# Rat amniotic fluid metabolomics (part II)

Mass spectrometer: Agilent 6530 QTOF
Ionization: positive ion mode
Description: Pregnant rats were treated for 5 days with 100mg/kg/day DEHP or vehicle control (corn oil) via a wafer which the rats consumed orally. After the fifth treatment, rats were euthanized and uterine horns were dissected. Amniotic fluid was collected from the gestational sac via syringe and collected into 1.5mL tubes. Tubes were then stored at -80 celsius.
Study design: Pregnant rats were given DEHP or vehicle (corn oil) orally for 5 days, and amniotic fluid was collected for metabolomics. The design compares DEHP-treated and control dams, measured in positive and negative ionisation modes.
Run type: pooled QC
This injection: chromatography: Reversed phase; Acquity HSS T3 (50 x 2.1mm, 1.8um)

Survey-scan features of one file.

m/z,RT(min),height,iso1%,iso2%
253.059,0.70,4.0e3,-,-
193.033,0.70,3.9e3,-,-
139.001,0.71,1.9e4,-,-
175.022,0.71,1.8e4,-,-
615.033,0.71,1.5e4,20,-
667.104,0.71,1.1e4,27,-
157.012,0.71,1.0e4,-,-
965.204,0.71,9.8e3,37,17
147.073,0.71,8.2e3,-,-
466.978,0.71,7.8e3,19,15
212.006,0.71,7.4e3,24,-
545.054,0.71,5.8e3,23,-
637.015,0.71,5.8e3,-,-
981.177,0.71,5.7e3,47,29
423.007,0.71,5.6e3,-,-
111.006,0.71,5.2e3,-,-
120.074,0.71,4.6e3,-,-
210.060,0.71,4.0e3,-,-
147.027,0.72,1.3e4,-,-
308.020,0.72,8.4e3,27,-
645.123,0.73,3.0e4,23,15
943.223,0.73,2.3e4,40,16
959.193,0.73,1.3e4,35,22
523.071,0.74,1.4e4,20,6
661.090,0.74,4.1e3,31,25
974.155,0.74,4.1e3,90,-
937.208,0.74,9.0e3,37,23
262.040,0.74,6.0e3,30,-
247.092,0.76,1.3e4,13,-
953.174,0.76,5.0e3,40,18
952.172,0.76,4.7e3,-,-
915.226,0.77,1.4e4,37,15
166.026,0.78,1.2e4,16,-
901.236,0.79,4.0e3,42,-
160.132,0.81,1.5e4,11,-
930.190,0.81,8.7e3,42,16
638.101,0.81,5.0e3,40,14
110.012,0.82,7.0e3,-,-
135.005,0.83,6.6e3,-,-
170.018,0.83,6.3e3,-,-
